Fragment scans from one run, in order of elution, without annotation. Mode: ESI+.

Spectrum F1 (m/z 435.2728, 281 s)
|Ion m/z|I(rel)|
|---|---|
|101.0550|875|
|169.0786|778|
|177.0870|705|
|180.8271|498|
|189.1351|778|
|191.1112|668|
|193.1044|887|
|205.0283|547|
|205.0546|608|
|209.0421|522|
|224.0582|802|
|224.1006|887|
|231.0866|644|
|233.0689|948|
|244.1378|960|
|279.1368|608|
|283.1012|741|
|293.1833|583|
|315.0780|632|
|335.1703|608|
|337.2266|522|
|368.2348|644|
|400.2351|535|
|415.2629|839|
|418.2203|693|
|433.2080|1592|
|433.2595|2915|
|435.2695|10000|

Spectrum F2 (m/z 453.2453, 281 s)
|Ion m/z|I(rel)|
|---|---|
|119.0925|1398|
|123.0293|1693|
|151.0787|1183|
|188.1347|1559|
|193.1169|1183|
|194.1278|1237|
|209.1141|4033|
|215.0053|1398|
|223.0655|1344|
|226.1271|1102|
|233.0539|1210|
|233.0786|2366|
|248.1004|1129|
|249.0325|1317|
|261.0939|1882|
|263.0048|1720|
|289.1834|1237|
|295.1364|1156|
|351.1399|1344|
|393.1827|1237|
|419.2798|1344|
|425.1838|1129|
|433.3081|1290|
|435.2751|1639|
|435.9874|1102|
|437.2499|1398|
|451.2228|1344|
|453.2477|10000|

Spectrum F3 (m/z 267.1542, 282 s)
|Ion m/z|I(rel)|
|---|---|
|105.0339|6990|
|122.0381|10000|
|123.0818|6507|
|125.0962|7708|
|135.0720|6024|
|191.1191|2290|
|196.9739|6268|
|197.0800|4698|
|208.0640|5181|
|222.1836|5542|
|233.1811|4819|
|238.1584|4458|
|241.1724|5181|
|247.0750|6629|
|249.1144|5542|
|249.1877|4219|
|251.1942|4819|

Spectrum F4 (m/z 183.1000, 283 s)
|Ion m/z|I(rel)|
|---|---|
|113.9647|1829|
|159.9646|1028|
|166.1234|1829|
|183.0975|10000|

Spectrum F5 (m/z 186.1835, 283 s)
|Ion m/z|I(rel)|
|---|---|
|95.0860|1071|
|115.9950|1243|
|116.0864|1702|
|116.1101|841|
|136.0809|880|
|153.0959|1453|
|167.0713|363|
|180.0206|975|
|186.1828|10000|

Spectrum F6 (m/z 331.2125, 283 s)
|Ion m/z|I(rel)|
|---|---|
|95.0499|527|
|97.0983|559|
|105.0322|960|
|111.0827|538|
|123.0817|739|
|125.0995|759|
|139.0771|591|
|139.1070|538|
|148.9913|548|
|149.0591|10000|
|150.0636|1213|
|151.1139|854|
|155.1351|559|
|160.0621|665|
|165.0564|1930|
|189.1156|2881|
|235.0377|527|
|255.0197|580|
|255.1104|570|
|261.1098|527|
|279.2331|1350|
|293.1870|580|
|294.2112|665|
|295.2230|2605|
|297.1928|559|
|313.2082|2089|
|314.2105|548|
|329.1292|570|

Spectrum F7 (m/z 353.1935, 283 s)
|Ion m/z|I(rel)|
|---|---|
|165.0612|952|
|165.1306|873|
|167.0986|1279|
|183.0621|873|
|189.1218|530|
|203.1449|749|
|207.0939|562|
|221.0605|936|
|225.0802|873|
|231.0339|702|
|238.1278|562|
|293.1851|811|
|294.2340|967|
|295.1158|577|
|301.2050|546|
|315.1953|546|
|317.1870|780|
|318.2199|780|
|333.1945|593|
|333.2784|842|
|335.1912|687|
|337.2029|1108|
|339.1975|546|
|351.1343|1311|
|351.1912|2605|
|351.2141|3870|
|351.2967|1201|
|353.1929|10000|

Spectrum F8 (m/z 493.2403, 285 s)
|Ion m/z|I(rel)|
|---|---|
|125.0993|378|
|127.1167|419|
|149.1016|288|
|152.0197|479|
|155.0788|378|
|163.0202|312|
|169.0403|353|
|170.0135|389|
|175.0193|312|
|181.0493|335|
|203.0379|288|
|203.1120|294|
|225.1053|300|
|233.0528|407|
|241.0637|312|
|249.1156|414|
|281.1353|569|
|291.0828|414|
|334.0989|384|
|337.0621|341|
|349.2301|330|
|375.0952|312|
|459.2549|414|
|479.1361|353|
|490.3030|341|
|491.1961|371|
|491.2694|1061|
|493.2415|10000|

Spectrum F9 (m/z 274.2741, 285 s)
|Ion m/z|I(rel)|
|---|---|
|95.0898|1208|
|106.0919|1377|
|113.0634|805|
|133.0341|1377|
|135.1208|1080|
|139.0572|805|
|163.0896|1038|
|173.1037|1038|
|177.1610|678|
|210.0844|1017|
|215.0477|847|
|233.0903|381|
|235.0172|1060|
|240.1974|975|
|256.2592|1102|
|258.1446|1440|
|274.2701|10000|

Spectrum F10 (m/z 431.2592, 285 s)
|Ion m/z|I(rel)|
|---|---|
|97.0692|4473|
|167.0709|2969|
|175.1040|2896|
|191.1085|1992|
|225.0814|2820|
|227.1261|10000|
|228.0707|2330|
|233.0798|2969|
|243.1573|1918|
|245.0771|1918|
|245.1183|3459|
|245.1445|5073|
|262.2130|2218|
|273.0457|1918|
|277.1347|2106|
|281.0457|1992|
|305.1235|2030|
|325.2100|2142|
|365.1362|2330|
|369.0525|1918|
|409.4289|1880|
|411.2540|2444|
|413.1953|1992|
|413.2382|7104|
|414.2603|2556|
|428.2018|2520|
|429.2428|1880|
|429.2880|2106|

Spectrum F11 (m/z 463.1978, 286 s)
|Ion m/z|I(rel)|
|---|---|
|89.0633|838|
|93.0650|704|
|99.0413|592|
|125.0528|603|
|159.0664|615|
|173.0749|603|
|183.1638|737|
|200.1870|648|
|223.1045|715|
|245.1204|771|
|261.1357|1196|
|263.2256|615|
|282.1008|570|
|283.0455|592|
|283.1750|726|
|289.1574|782|
|294.1451|570|
|296.1774|648|
|335.1367|659|
|347.1057|1709|
|425.3101|592|
|442.2674|592|
|443.2785|749|
|461.1467|1129|
|461.1987|581|
|461.2308|916|
|461.2789|2335|
|463.1921|10000|

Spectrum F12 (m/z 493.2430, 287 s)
|Ion m/z|I(rel)|
|---|---|
|165.0950|3716|
|170.1290|2654|
|183.0673|2920|
|183.0941|4424|
|189.0908|3142|
|204.1204|2389|
|213.1433|2434|
|229.0756|2610|
|231.1197|2610|
|231.1422|2345|
|233.0724|2610|
|239.1418|2876|
|271.2157|2964|
|289.1517|2700|
|327.0818|2434|
|359.1941|2876|
|404.0726|2389|
|426.0475|2389|
|439.2519|2654|
|459.3152|3452|
|475.2629|3142|
|476.2916|3230|
|477.3001|2876|
|490.2910|2700|
|491.2236|6548|
|491.2625|4778|
|491.3324|3762|
|493.2459|10000|

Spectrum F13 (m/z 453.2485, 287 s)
|Ion m/z|I(rel)|
|---|---|
|109.0676|2688|
|113.1072|2095|
|173.1082|3281|
|177.1063|2095|
|187.1205|2015|
|199.0839|2688|
|209.1108|3003|
|209.1307|2766|
|215.0770|2056|
|226.1471|2332|
|235.0622|1937|
|245.1042|2529|
|245.1383|1937|
|263.0776|2015|
|264.1809|2332|
|275.1799|1937|
|295.0956|2174|
|307.1800|2925|
|323.1916|2174|
|325.1634|1937|
|338.1019|2964|
|349.2242|2134|
|393.1361|2649|
|413.0828|2095|
|437.2609|2332|
|451.1536|3518|
|451.1918|2451|
|451.2741|10000|

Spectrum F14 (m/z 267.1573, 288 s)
|Ion m/z|I(rel)|
|---|---|
|99.0819|7025|
|101.0271|5741|
|107.0791|5640|
|111.0796|4455|
|151.0816|6831|
|163.1456|8018|
|202.0645|3958|
|205.1830|4949|
|208.1402|3464|
|211.1086|10000|
|223.0969|3563|
|225.0967|3069|
|229.0736|8018|
|234.0249|3663|
|251.2094|6831|
|263.0828|8115|
|265.2373|3958|

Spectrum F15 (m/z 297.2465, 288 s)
|Ion m/z|I(rel)|
|---|---|
|101.0242|1641|
|107.0858|1796|
|109.0965|1672|
|123.1205|2693|
|131.0866|1517|
|142.1265|1733|
|159.0812|1486|
|161.1413|1765|
|163.1232|1765|
|189.1091|2074|
|189.1572|2198|
|197.0471|1517|
|209.0446|2043|
|211.0986|1641|
|235.0895|1548|
|238.0278|1919|
|239.2375|2477|
|245.1882|1826|
|252.1694|1455|
|255.2284|1703|
|257.2435|1548|
|277.1824|3096|
|277.2232|2786|
|278.1891|2507|
|279.1848|3252|
|279.2291|10000|
|281.2103|1548|
|295.2180|1517|

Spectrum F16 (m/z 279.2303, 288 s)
|Ion m/z|I(rel)|
|---|---|
|91.0573|1981|
|95.0909|1158|
|105.0694|1158|
|109.0967|1372|
|123.1132|1555|
|125.0634|1981|
|135.0680|2012|
|137.0667|1586|
|141.0947|1890|
|164.1615|1647|
|167.1009|1097|
|169.0945|915|
|187.1387|1586|
|197.1708|1250|
|225.1656|2103|
|233.1382|1738|
|234.1272|975|
|235.1833|945|
|237.1835|1799|
|240.1280|2073|
|243.1647|1403|
|244.2043|793|
|251.2283|1738|
|260.2307|1036|
|261.2039|793|
|263.2436|1433|
|277.1734|1799|
|279.2275|10000|

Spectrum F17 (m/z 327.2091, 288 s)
|Ion m/z|I(rel)|
|---|---|
|107.0500|5368|
|111.0455|4422|
|111.0758|6210|
|155.0467|5686|
|161.1345|5368|
|167.0679|5159|
|168.1095|4422|
|171.1391|4632|
|183.0974|4841|
|190.0073|7371|
|207.1443|5790|
|228.1500|5368|
|231.1859|5895|
|237.0955|5790|
|245.1427|4632|
|263.0836|4737|
|263.2012|5368|
|268.2703|4632|
|272.1673|6317|
|275.2004|5263|
|291.1757|8635|
|291.2004|10000|
|292.1927|5790|
|307.1822|5895|
|309.1667|4737|
|309.2024|7790|
|310.2146|6737|
|311.2090|6635|

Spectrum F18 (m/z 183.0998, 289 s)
|Ion m/z|I(rel)|
|---|---|
|97.9678|643|
|156.1393|1428|
|157.1422|822|
|183.0963|10000|

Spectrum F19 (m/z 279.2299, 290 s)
|Ion m/z|I(rel)|
|---|---|
|93.0694|573|
|95.0530|1221|
|95.0836|1393|
|97.1049|1355|
|100.1203|1050|
|105.0726|1355|
|109.1021|1965|
|113.0948|1890|
|136.1220|974|
|165.0706|992|
|169.1039|897|
|181.1146|725|
|194.0478|1298|
|199.1173|1126|
|231.1135|1011|
|231.1696|782|
|249.1476|840|
|253.1565|1088|
|260.1428|820|
|261.1971|1030|
|262.1845|458|
|263.2015|859|
|277.1867|859|
|279.2280|10000|

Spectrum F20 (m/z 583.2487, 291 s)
|Ion m/z|I(rel)|
|---|---|
|109.0730|563|
|143.1060|544|
|159.1009|621|
|163.0810|796|
|180.0472|544|
|223.0901|573|
|267.0691|689|
|267.1017|563|
|267.1606|1049|
|268.1053|534|
|269.1428|961|
|299.1574|699|
|337.1016|10000|
|338.1027|2019|
|347.1830|835|
|347.2329|524|
|365.2481|621|
|374.1855|515|
|395.1872|524|
|397.2217|815|
|445.2728|592|
|454.1492|573|
|483.1938|515|
|492.2318|534|
|563.3109|835|
|580.3598|825|
|581.2994|2213|
|581.3366|1844|

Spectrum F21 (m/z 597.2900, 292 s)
|Ion m/z|I(rel)|
|---|---|
|149.1131|380|
|157.0609|423|
|211.0876|411|
|221.0715|430|
|223.1421|380|
|233.0720|436|
|265.1230|405|
|269.1413|361|
|281.1637|392|
|311.1023|405|
|333.0059|405|
|337.1027|1133|
|403.0417|374|
|409.1797|1089|
|410.1677|467|
|410.2031|548|
|415.0869|454|
|423.1968|685|
|434.2939|629|
|437.1999|436|
|443.2447|405|
|485.2616|486|
|582.3896|442|
|595.2017|486|
|595.2998|1464|
|595.3380|1669|
|595.4052|591|
|597.2921|10000|

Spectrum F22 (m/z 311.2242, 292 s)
|Ion m/z|I(rel)|
|---|---|
|91.0508|2271|
|95.0545|2417|
|109.1000|2710|
|153.0797|2087|
|171.1140|2417|
|178.0922|2893|
|189.1116|7617|
|193.0892|2527|
|195.0837|2051|
|211.0685|2234|
|215.0867|3040|
|223.1314|2161|
|229.1886|4211|
|231.2031|1904|
|257.1846|2563|
|275.1303|2344|
|275.1622|3040|
|275.1997|10000|
|276.1962|2014|
|277.1674|1868|
|277.2173|5020|
|291.1270|2454|
|293.1752|3735|
|293.2061|6851|
|294.1817|1941|
|295.1953|1978|
|309.1467|3552|
|309.1938|2271|

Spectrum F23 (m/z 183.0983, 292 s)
|Ion m/z|I(rel)|
|---|---|
|113.9622|8751|
|123.0460|10000|
|131.9738|9845|
|141.0520|6249|
|157.1449|3280|
|177.9622|5782|
|179.9758|7186|

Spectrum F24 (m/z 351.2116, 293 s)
|Ion m/z|I(rel)|
|---|---|
|173.1134|2901|
|179.8152|2901|
|181.0675|4505|
|184.0887|4047|
|187.1307|3893|
|189.0786|3968|
|195.1218|3282|
|219.0978|4429|
|233.0584|6107|
|237.1056|2596|
|250.1428|2825|
|272.2375|3282|
|279.1291|1833|
|279.2486|4274|
|281.2267|2519|
|293.1890|3741|
|297.2285|3360|
|303.2325|3129|
|315.2216|4732|
|317.1337|3741|
|327.1576|2137|
|332.2961|4656|
|333.2025|2901|
|335.1255|4199|
|349.1089|2672|
|349.1518|6259|
|349.1820|4656|
|349.2274|10000|

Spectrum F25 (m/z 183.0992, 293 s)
|Ion m/z|I(rel)|
|---|---|
|97.9689|1211|
|99.0666|1477|
|140.9455|1235|
|156.1376|1162|
|159.9703|1888|
|165.0762|969|
|183.0982|10000|

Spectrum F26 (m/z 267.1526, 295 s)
|Ion m/z|I(rel)|
|---|---|
|109.0312|7823|
|151.1206|2566|
|163.0668|6154|
|177.0308|4231|
|181.1240|5900|
|197.0604|2437|
|215.1554|4489|
|225.0987|7308|
|233.1345|5900|
|249.1111|4104|
|249.1906|1667|
|251.1547|5000|
|264.0842|6285|
|265.1145|4104|
|265.1753|10000|

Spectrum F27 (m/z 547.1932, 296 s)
|Ion m/z|I(rel)|
|---|---|
|211.1309|399|
|232.1007|387|
|233.0679|1798|
|244.1189|429|
|259.1013|322|
|275.0790|423|
|287.1873|345|
|291.1635|339|
|320.9170|506|
|337.0078|327|
|337.0439|1042|
|337.1031|10000|
|338.1021|1686|
|339.1777|536|
|341.0967|310|
|341.2075|327|
|371.2067|596|
|375.2060|351|
|431.2509|471|
|433.2427|369|
|508.3509|327|
|528.0238|339|
|529.2902|566|
|531.3038|447|
|545.1248|453|
|545.2743|536|
|545.3174|756|
|545.3735|721|

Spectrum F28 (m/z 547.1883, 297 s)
|Ion m/z|I(rel)|
|---|---|
|161.0785|474|
|189.1114|458|
|203.1165|560|
|227.1228|671|
|233.0526|655|
|233.0786|1934|
|249.1412|576|
|261.0671|395|
|265.1381|426|
|269.1151|442|
|270.0329|426|
|273.1104|489|
|273.1567|592|
|277.1382|458|
|283.1429|434|
|305.1385|600|
|335.0674|529|
|335.1470|466|
|335.1853|442|
|337.1042|10000|
|338.1004|2439|
|365.1736|513|
|527.3292|442|
|545.2015|450|
|545.2569|560|
|545.2888|1042|
|545.3233|821|
|545.3543|1026|

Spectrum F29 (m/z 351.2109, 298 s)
|Ion m/z|I(rel)|
|---|---|
|83.0782|841|
|104.0979|818|
|125.1067|146|
|148.0723|471|
|149.0553|471|
|151.0880|381|
|184.1396|561|
|195.1015|538|
|199.1858|123|
|205.1149|314|
|211.1659|437|
|213.1061|706|
|235.1268|493|
|237.1188|549|
|251.1267|493|
|269.2198|448|
|295.1986|527|
|309.1622|448|
|312.9944|392|
|321.1968|561|
|331.1492|471|
|331.2286|415|
|332.2945|504|
|335.2050|1211|
|349.1550|1042|
|349.1958|3777|
|351.2117|10000|

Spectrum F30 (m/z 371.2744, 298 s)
|Ion m/z|I(rel)|
|---|---|
|94.0422|1179|
|97.0676|1212|
|111.0658|2087|
|125.0927|1718|
|147.1190|1886|
|152.0998|1111|
|167.0914|1650|
|175.1130|1683|
|182.1472|1246|
|184.0992|1549|
|189.1636|2155|
|207.1613|1414|
|233.1039|1953|
|245.2266|1750|
|263.2348|2593|
|267.0669|1616|
|271.1556|3098|
|277.0662|1145|
|293.1821|1718|
|305.1856|1582|
|311.2065|1616|
|353.2267|3232|
|353.2586|1718|
|355.2031|2458|
|369.1906|1346|
|369.2353|4209|
|369.2670|2795|
|371.2738|10000|

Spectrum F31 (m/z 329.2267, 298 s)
|Ion m/z|I(rel)|
|---|---|
|99.0891|2284|
|111.0808|2401|
|113.0861|2086|
|125.0992|3110|
|129.0516|1969|
|139.0789|2717|
|149.0509|5864|
|150.1129|1890|
|161.1327|3582|
|165.0975|2559|
|193.1055|3779|
|209.1010|3308|
|215.1003|3542|
|215.1326|10000|
|219.0470|2166|
|245.0639|1929|
|247.2066|5396|
|251.2165|1929|
|265.1908|3542|
|265.2259|8779|
|273.1494|2047|
|273.1714|1929|
|277.2136|3110|
|283.1473|1969|
|293.1944|2637|
|294.2101|3308|
|311.2089|5195|
|327.2393|3425|

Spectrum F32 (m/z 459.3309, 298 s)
|Ion m/z|I(rel)|
|---|---|
|126.0196|1288|
|151.0146|917|
|155.0989|952|
|165.0911|2029|
|183.0880|1199|
|195.1361|1129|
|233.0612|2010|
|233.0885|900|
|250.1418|934|
|255.1190|1323|
|261.0601|864|
|261.1450|1023|
|277.2191|900|
|283.1023|934|
|290.1730|952|
|300.1303|847|
|302.9798|829|
|334.1407|988|
|341.0563|1129|
|342.3190|1217|
|347.2346|900|
|394.1583|1235|
|395.2924|970|
|407.2125|1076|
|439.2559|2152|
|457.2482|1376|
|457.3087|2292|
|459.3281|10000|

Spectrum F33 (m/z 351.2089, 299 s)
|Ion m/z|I(rel)|
|---|---|
|95.0842|1218|
|99.0400|1018|
|139.0770|909|
|139.1168|1345|
|142.9914|891|
|164.0619|1000|
|169.0504|782|
|173.1183|945|
|181.0981|764|
|182.0594|800|
|185.1125|1091|
|203.0622|891|
|207.1271|891|
|210.1128|800|
|215.0119|654|
|217.1262|909|
|235.1213|600|
|256.1398|800|
|271.2126|691|
|278.1211|1237|
|283.1445|1218|
|291.1844|873|
|293.2080|600|
|297.2449|545|
|332.2181|745|
|334.0674|873|
|349.2022|3528|
|351.2141|10000|

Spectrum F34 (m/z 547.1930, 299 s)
|Ion m/z|I(rel)|
|---|---|
|129.0908|369|
|218.1592|345|
|227.1214|402|
|233.0768|2275|
|245.1430|690|
|249.1240|359|
|251.1140|350|
|261.1261|316|
|263.1382|326|
|279.1558|311|
|299.0171|359|
|337.0541|1614|
|337.1029|10000|
|338.1097|1796|
|339.1081|939|
|361.2236|311|
|365.1375|431|
|489.2607|335|
|491.2912|354|
|545.3064|939|
|545.3575|359|

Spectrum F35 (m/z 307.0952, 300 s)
|Ion m/z|I(rel)|
|---|---|
|102.0700|10000|
|127.1084|7846|
|137.0969|7342|
|175.0918|6584|
|181.1366|4305|
|193.1441|2279|
|213.0895|6711|
|215.1222|3292|
|217.0963|4936|
|229.0779|7974|
|245.1927|5570|
|249.0941|7724|
|251.0810|4684|
|264.8600|5191|
|273.1797|4430|
|287.1658|6074|
|289.2045|3923|
|289.2499|5191|
|291.1780|6074|
|291.2046|7597|
|305.1225|2912|
|305.1705|7088|

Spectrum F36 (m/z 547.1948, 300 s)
|Ion m/z|I(rel)|
|---|---|
|93.0754|355|
|99.0472|383|
|109.1073|350|
|119.0801|317|
|140.1145|326|
|211.1293|440|
|217.1414|350|
|233.0751|1527|
|234.0608|369|
|282.2124|487|
|301.1223|355|
|337.0186|813|
|337.1039|10000|
|338.1040|1646|
|357.2284|355|
|365.1190|492|
|449.2422|331|
|459.3024|374|
|544.2993|369|
|545.3069|818|
|545.3619|515|

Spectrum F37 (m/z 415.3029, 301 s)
|Ion m/z|I(rel)|
|---|---|
|95.0496|929|
|105.0708|1385|
|133.0977|771|
|149.0679|771|
|153.0680|724|
|163.1192|709|
|166.0894|662|
|195.1368|1055|
|227.0737|709|
|233.0675|693|
|257.0800|819|
|263.1791|677|
|265.2022|787|
|298.1884|850|
|301.0826|724|
|307.2252|929|
|310.2347|756|
|316.0828|819|
|396.0319|693|
|396.3145|819|
|397.2944|677|
|398.3626|787|
|399.1702|803|
|399.2514|2598|
|400.2088|646|
|413.1759|1449|
|413.2585|2615|
|415.3000|10000|

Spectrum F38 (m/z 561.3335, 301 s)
|Ion m/z|I(rel)|
|---|---|
|105.0759|2964|
|111.0765|3779|
|149.0526|3431|
|177.0944|3256|
|231.1177|3256|
|243.1326|3197|
|246.1449|4534|
|247.1279|2964|
|249.1479|5118|
|255.0638|4479|
|264.0876|2964|
|313.2006|3372|
|319.1242|3023|
|322.1701|3954|
|331.1029|3489|
|337.0979|4013|
|337.2068|5118|
|354.1923|3895|
|369.2501|3197|
|372.2103|3546|
|428.2324|6513|
|447.2742|4710|
|505.0773|3082|
|505.3011|3605|
|514.1741|3372|
|558.3308|3023|
|559.1980|3139|
|559.3293|10000|

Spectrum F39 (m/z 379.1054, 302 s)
|Ion m/z|I(rel)|
|---|---|
|119.0918|3907|
|136.0910|2318|
|140.0658|4371|
|173.1311|4438|
|174.0963|2517|
|176.1464|2318|
|203.1203|4569|
|205.0924|2583|
|213.0991|4371|
|229.1000|2450|
|229.1179|3112|
|233.0734|3045|
|237.1352|2715|
|249.1399|2053|
|251.1240|3179|
|267.0583|3112|
|308.2052|3775|
|314.2107|2384|
|320.1713|3577|
|339.1017|2318|
|349.2073|2517|
|357.1656|2517|
|361.2026|2318|
|363.4421|2251|
|377.1682|8143|
|377.1919|5694|
|377.2319|10000|
|377.2611|3179|

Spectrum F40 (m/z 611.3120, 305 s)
|Ion m/z|I(rel)|
|---|---|
|123.0529|938|
|127.0771|840|
|133.0927|1050|
|159.1197|966|
|165.1176|770|
|179.0950|924|
|233.0594|798|
|249.1091|728|
|267.1149|924|
|267.1580|1638|
|309.1938|1022|
|337.0884|1400|
|337.1273|1008|
|338.1082|756|
|343.2116|742|
|351.2000|742|
|365.1223|2059|
|367.2164|1149|
|391.2263|742|
|399.2039|784|
|407.2057|1036|
|510.1917|812|
|555.3640|1107|
|594.3079|798|
|595.4197|994|
|609.2564|1415|
|609.3306|4426|
|611.3090|10000|

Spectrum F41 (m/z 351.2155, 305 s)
|Ion m/z|I(rel)|
|---|---|
|106.0724|1655|
|115.9422|649|
|149.1035|2013|
|163.1130|1396|
|165.1265|1071|
|181.0450|1753|
|205.1195|1655|
|207.1373|1493|
|209.0772|2825|
|245.0675|1884|
|250.0805|1299|
|261.1892|1234|
|286.0723|422|
|294.1524|2208|
|314.0901|2338|
|315.1961|1039|
|315.2261|1299|
|316.2066|1591|
|335.1474|1071|
|335.2626|1169|
|339.1882|1428|
|349.1431|3118|
|349.1801|4609|
|349.2002|4124|
|351.2115|10000|

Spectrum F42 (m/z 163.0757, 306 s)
|Ion m/z|I(rel)|
|---|---|
|105.0299|1943|
|163.0762|10000|

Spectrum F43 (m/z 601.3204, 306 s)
|Ion m/z|I(rel)|
|---|---|
|101.0890|1750|
|125.0987|1750|
|179.1447|1700|
|189.1138|1675|
|221.1167|1899|
|227.1215|4551|
|233.0735|2900|
|241.1434|2676|
|242.1398|1949|
|245.1392|2075|
|261.1078|3125|
|337.1036|3525|
|365.1208|5327|
|366.1324|3999|
|397.2218|2549|
|413.1497|3425|
|413.2019|10000|
|414.2285|3274|
|415.1969|2100|
|415.2362|2350|
|416.2393|2350|
|583.3087|8501|
|584.2731|2175|
|584.3146|4075|
|585.3123|2749|
|598.3369|2426|
|599.2741|3474|
|599.3196|3374|

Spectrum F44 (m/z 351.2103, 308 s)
|Ion m/z|I(rel)|
|---|---|
|90.9733|1654|
|137.1329|1421|
|153.1312|1085|
|159.1221|1318|
|170.1230|1835|
|193.0838|878|
|195.0884|956|
|211.1513|853|
|241.1514|1188|
|252.1665|1033|
|254.1302|1628|
|255.0606|1033|
|265.1024|1188|
|276.1484|1292|
|277.1061|1137|
|285.1263|1215|
|292.2191|1783|
|293.1613|1344|
|315.2019|1783|
|317.0822|1499|
|317.1667|827|
|332.1795|905|
|334.2117|878|
|335.1833|878|
|335.2871|1060|
|349.1431|1240|
|349.1999|7827|
|351.2076|10000|

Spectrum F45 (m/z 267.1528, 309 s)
|Ion m/z|I(rel)|
|---|---|
|109.0522|4075|
|109.0998|9446|
|110.0568|4814|
|118.9502|4258|
|125.0967|5277|
|159.0620|5277|
|205.1712|1019|
|221.1189|4258|
|223.1764|10000|
|225.1511|5462|
|227.0590|2593|
|233.1301|7871|
|249.1059|5277|
|249.1491|3333|
|249.1930|4075|
|251.1832|8242|
|251.2089|3796|
|253.1440|4538|
|263.0787|2593|

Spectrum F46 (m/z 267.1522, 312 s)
|Ion m/z|I(rel)|
|---|---|
|123.1189|1709|
|159.0760|1367|
|178.0348|1766|
|179.1406|1282|
|181.0827|940|
|187.0109|1766|
|205.1957|1425|
|207.1238|1168|
|222.1947|1168|
|223.1254|1054|
|225.1397|656|
|243.0759|627|
|249.1443|883|
|251.1475|1909|
|251.1858|1168|
|251.2085|997|
|265.2317|997|
|267.1539|10000|

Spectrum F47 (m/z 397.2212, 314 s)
|Ion m/z|I(rel)|
|---|---|
|123.0807|2155|
|147.0839|2256|
|177.1010|1549|
|184.0907|1515|
|189.0907|2122|
|193.1152|1683|
|195.0949|1616|
|209.1072|2290|
|217.0900|1482|
|223.0990|1549|
|242.1695|1582|
|248.0954|1313|
|264.1530|1482|
|277.1657|1381|
|282.2164|1582|
|293.1793|2189|
|298.1044|2054|
|337.1382|1818|
|341.2477|1953|
|351.1992|1313|
|367.1393|1381|
|371.2091|1616|
|377.2722|1346|
|380.1801|1549|
|381.2586|3064|
|395.0915|2458|
|395.1792|1683|
|397.2184|10000|

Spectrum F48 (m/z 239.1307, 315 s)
|Ion m/z|I(rel)|
|---|---|
|105.0319|1888|
|160.9836|1114|
|163.0220|2494|
|163.0767|10000|
|164.0757|1211|
|165.0851|460|
|168.1073|775|
|197.0572|1671|
|203.1559|751|
|215.0347|581|
|220.0310|1840|
|220.1271|1332|
|239.1339|1428|

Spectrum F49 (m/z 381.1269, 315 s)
|Ion m/z|I(rel)|
|---|---|
|151.0959|370|
|159.0622|759|
|179.0731|529|
|192.1441|688|
|197.0090|847|
|209.1114|670|
|249.1460|652|
|253.0516|706|
|273.1046|582|
|279.2082|847|
|305.1883|652|
|321.2117|741|
|325.2479|934|
|345.2124|547|
|345.2488|617|
|361.2844|741|
|376.1331|617|
|379.1452|652|
|379.2168|1534|
|379.2713|670|
|379.3385|900|
|381.1254|10000|

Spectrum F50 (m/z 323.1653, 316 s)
|Ion m/z|I(rel)|
|---|---|
|107.0479|435|
|133.0688|1377|
|136.9949|422|
|137.0992|1182|
|151.0447|454|
|151.0746|766|
|156.0926|468|
|161.0557|728|
|170.0720|487|
|176.0499|740|
|176.0737|571|
|177.0905|565|
|178.0978|786|
|189.0844|513|
|193.0846|422|
|199.0871|442|
|203.1204|422|
|207.1043|435|
|216.1262|552|
|230.1303|637|
|231.1338|487|
|259.1678|1162|
|260.1779|669|
|320.8923|519|
|321.1243|539|
|321.1505|578|
|321.2069|3604|
|323.1652|10000|

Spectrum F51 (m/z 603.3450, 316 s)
|Ion m/z|I(rel)|
|---|---|
|146.1157|1879|
|175.1125|1788|
|195.1192|2030|
|220.1477|1758|
|225.1116|2000|
|227.1274|4788|
|233.0930|1970|
|255.0924|1818|
|261.0830|2939|
|261.1157|4211|
|279.1675|1940|
|305.1128|2849|
|337.1099|4121|
|337.1273|3848|
|338.1044|2303|
|365.1394|10000|
|366.0917|3394|
|366.1448|2698|
|366.2278|1940|
|379.2323|2394|
|397.2262|3545|
|398.2258|1970|
|411.2400|3364|
|415.2345|4910|
|444.3338|2000|
|585.3196|3696|
|587.2814|2637|
|600.2853|1848|

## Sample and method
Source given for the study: environmental samples
Instrument: maXis
Study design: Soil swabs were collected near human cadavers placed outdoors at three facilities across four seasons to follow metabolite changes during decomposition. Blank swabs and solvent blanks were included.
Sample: setting: semi-arid steppe facility; material: soil swab near human cadaver; method: reverse phase C18, positive ESI, maXis II; treatment: cadaver decomposition
Study: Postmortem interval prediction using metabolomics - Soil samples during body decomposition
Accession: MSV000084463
